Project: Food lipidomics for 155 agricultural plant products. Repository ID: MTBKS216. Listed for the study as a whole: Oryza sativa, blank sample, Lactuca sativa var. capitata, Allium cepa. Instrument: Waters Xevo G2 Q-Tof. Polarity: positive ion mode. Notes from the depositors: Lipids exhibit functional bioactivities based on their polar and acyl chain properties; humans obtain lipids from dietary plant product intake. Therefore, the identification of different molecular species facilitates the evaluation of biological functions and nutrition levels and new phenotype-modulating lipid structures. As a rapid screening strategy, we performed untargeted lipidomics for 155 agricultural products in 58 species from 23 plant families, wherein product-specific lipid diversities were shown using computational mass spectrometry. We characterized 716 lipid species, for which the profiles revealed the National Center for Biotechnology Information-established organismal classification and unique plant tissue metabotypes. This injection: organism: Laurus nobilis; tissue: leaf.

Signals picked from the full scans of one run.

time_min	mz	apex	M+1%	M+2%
6.55	850.7750	6.2e2	41	-
6.55	219.1736	3.9e2	-	-
6.56	710.6132	2.1e3	-	-
6.56	884.7797	1.7e3	-	-
6.56	958.7821	1.3e3	-	-
6.56	709.6109	1.3e3	-	-
6.56	908.7275	1.0e3	-	-
6.56	695.6108	8.6e2	-	-
6.56	984.8026	8.3e2	-	-
6.56	1025.8475	7.5e2	-	-
6.56	631.5682	6.4e2	-	-
6.56	897.6977	6.4e2	-	-
6.56	190.9551	6.4e2	-	-
6.56	831.7209	5.9e2	-	-
6.56	1068.8788	5.9e2	-	-
6.56	199.1706	4.9e2	-	-
6.56	167.0346	4.0e2	-	-
6.56	875.5312	2.3e3	-	-
6.56	787.6004	1.2e3	-	-
6.56	871.8092	1.1e3	-	-
6.56	767.6391	1.1e3	-	-
6.56	909.8170	9.7e2	-	-
6.56	789.6041	8.3e2	-	-
6.56	833.7389	8.0e2	-	-
6.56	832.7445	7.7e2	-	-
6.56	543.5018	7.6e2	-	-
6.56	694.6265	7.0e2	-	-
6.56	557.4911	6.6e2	-	-
6.56	810.6807	6.2e2	-	-
6.56	191.1763	5.2e2	-	-
6.56	1071.8821	5.0e2	-	-
6.56	704.6358	4.5e2	-	-
6.56	301.2162	4.4e2	-	-
6.56	203.1811	3.7e2	-	-
6.57	149.0227	1.2e3	-	-
6.57	764.5969	9.0e2	-	-
6.57	985.8434	7.7e2	-	-
6.57	678.6076	6.9e2	-	-
6.57	825.6840	6.5e2	-	-
6.57	775.2747	6.1e2	-	-
6.57	203.1755	5.4e2	-	-
6.57	907.5088	5.0e2	-	-
6.57	1080.8995	5.0e2	-	-
6.57	613.5582	4.8e2	-	-
6.57	930.8243	4.8e2	-	-
6.57	149.1303	4.8e2	-	-
6.57	983.8210	1.6e3	74	-
6.57	741.4952	1.3e3	-	-
6.57	814.6702	1.3e3	-	-
6.57	739.4905	1.2e3	-	-
6.57	981.7689	1.1e3	-	-
6.57	788.6735	9.1e2	-	-
6.57	765.6944	8.5e2	-	-
6.57	169.1336	7.7e2	-	-
6.57	724.5829	4.5e2	-	-
6.58	690.5000	1.8e3	53	-
6.58	896.7073	1.5e3	-	-
6.58	766.6252	1.5e3	-	-
6.58	730.6463	1.2e3	-	-
6.58	741.6123	1.0e3	-	-
6.58	1052.8761	9.3e2	-	-
6.58	575.5115	7.0e2	-	-
6.58	111.0913	6.9e2	-	-
6.58	823.6429	5.6e2	-	-
6.58	761.5811	5.5e2	-	-
6.58	875.5424	2.1e3	-	-
6.58	824.6810	9.4e2	-	-
6.58	763.5942	7.1e2	-	-
6.58	622.6145	6.2e2	-	-
6.58	757.5494	6.1e2	-	-
6.58	756.5415	6.1e2	-	-
6.58	677.5910	5.7e2	-	-
6.58	427.3743	5.3e2	-	-
6.58	540.5377	4.1e2	-	-
6.58	877.5456	1.5e3	49	-
6.58	574.5151	1.1e3	-	-
6.58	171.1518	7.4e2	-	-
6.58	739.5061	6.7e2	-	-
6.58	904.7569	5.2e2	-	-
6.58	1038.7449	5.2e2	-	-
6.58	818.7351	4.1e2	-	-
6.59	681.6515	2.3e3	-	-
6.59	874.5445	1.4e3	-	-
6.59	170.1281	1.2e3	-	-
6.59	897.7144	1.1e3	-	-
6.59	835.7548	1.1e3	-	-
6.59	836.7685	9.8e2	-	-
6.59	910.8062	8.9e2	-	-
6.59	169.1208	7.6e2	-	-
6.59	1011.8462	7.6e2	-	-
6.59	716.5135	7.0e2	-	-
6.59	872.4957	6.9e2	-	-
6.59	668.6497	6.2e2	-	-
6.59	941.7788	5.4e2	-	-
6.59	654.6400	4.9e2	-	-
6.59	958.6379	4.6e2	-	-
6.59	697.6230	4.2e2	-	-
6.59	1053.8596	1.3e3	-	-
6.59	1052.8594	1.2e3	-	-
6.59	983.7892	1.0e3	-	-
6.59	894.5433	9.5e2	-	-
6.59	922.7551	6.6e2	-	-
6.59	869.7808	6.5e2	-	-
6.59	787.5799	6.2e2	-	-
6.59	1023.8428	6.1e2	-	-
6.59	814.7065	4.1e2	-	-
6.59	407.3654	3.8e2	-	-
6.60	204.1583	2.1e3	-	-
6.60	149.9281	1.3e3	-	-
6.60	766.6379	1.2e3	-	-
6.60	169.1314	8.6e2	-	-
6.60	1039.8708	8.5e2	-	-
6.60	574.5074	7.7e2	-	-
6.60	710.6590	6.8e2	-	-
6.60	885.7304	4.6e2	-	-
6.60	873.5691	1.5e3	-	-
6.60	645.5897	1.2e3	-	-
6.60	898.7254	1.1e3	51	-
6.60	702.6526	6.1e2	-	-
6.60	767.6538	5.8e2	-	-
6.60	673.4739	5.0e2	-	-
6.60	718.5279	4.0e2	-	-
6.60	875.7488	3.8e2	-	-
6.61	1038.8834	1.0e3	-	-
6.61	1024.8270	6.7e2	-	-
6.61	1012.8574	4.8e2	-	-
6.61	878.6900	4.5e2	-	-
6.61	758.5525	4.1e2	-	-
6.61	731.6414	3.9e2	-	-
6.62	1032.7876	2.6e3	-	-
6.62	712.6460	9.0e2	-	-
6.62	780.6367	7.5e2	-	-
6.62	810.6577	7.0e2	-	-
6.62	910.8353	6.8e2	-	-
6.62	781.6225	6.6e2	-	-
6.62	984.8277	6.3e2	-	-
6.62	798.7016	4.0e2	-	-
6.63	725.6357	1.8e3	-	-
6.63	880.7803	6.5e2	-	-
6.63	860.7484	6.5e2	-	-
6.63	939.7737	4.5e2	-	-
6.63	738.6271	4.3e2	-	-
6.64	726.6510	2.0e3	58	22
6.64	1026.8427	5.8e2	-	-
6.64	1066.8998	4.8e2	-	-
6.64	796.6415	4.0e2	-	-
6.64	705.5427	3.8e2	-	-
6.65	1059.8300	1.7e3	-	-
6.65	824.6549	1.0e3	-	-
6.65	754.6476	9.3e2	-	-
6.65	860.7237	7.3e2	-	-
6.65	129.1013	5.0e2	-	-
6.66	392.2837	6.4e2	-	-
6.66	552.4374	5.5e2	-	-
6.66	713.6300	4.5e2	-	-
6.66	931.8045	4.3e2	-	-
6.66	1064.7865	4.0e2	-	-
6.68	921.7550	1.3e3	-	-
6.68	1010.8666	1.0e3	-	-
6.68	1009.8393	5.5e2	-	-
6.68	199.1701	4.9e2	-	-
6.68	1060.8546	4.8e2	-	-
6.68	880.6383	4.6e2	-	-
6.68	712.4968	4.5e2	-	-
6.69	147.9311	1.1e3	-	-
6.69	885.7464	6.3e2	-	-
6.69	731.6495	6.3e2	-	-
6.69	766.6847	5.5e2	-	-
6.69	881.6259	5.2e2	-	-
6.69	695.4509	5.0e2	-	-
6.69	1058.8216	2.2e3	-	-
6.69	929.6105	1.1e3	-	-
6.69	190.9582	8.9e2	-	-
6.69	429.3740	8.9e2	-	-
6.69	886.7410	6.5e2	-	-
6.69	884.7217	5.6e2	-	-
6.69	1063.7747	5.2e2	-	-
6.69	1463.9760	4.8e2	-	-
6.69	1095.9104	3.9e2	-	-
6.69	870.8084	3.8e2	-	-
6.69	710.6269	7.4e2	-	-
6.69	922.7439	5.7e2	-	-
6.69	392.2903	5.5e2	-	-
6.69	780.6146	4.7e2	-	-
6.69	946.8419	4.2e2	-	-
6.69	714.4867	3.8e2	-	-
6.70	629.5458	1.2e3	-	-
6.70	630.5526	1.0e3	-	-
6.70	1054.8793	9.7e2	-	-
6.70	885.7896	8.5e2	-	-
6.70	884.8026	7.7e2	76	-
6.70	922.7687	7.7e2	-	-
6.70	887.7733	5.5e2	-	-
6.70	693.5153	4.0e2	-	-
6.70	646.5779	4.0e2	-	-
6.70	751.6201	3.8e2	-	-
6.70	947.7606	1.2e3	80	-
6.70	765.6070	5.1e2	-	-
6.70	1040.8731	4.9e2	-	-
6.70	882.7289	4.5e2	-	-
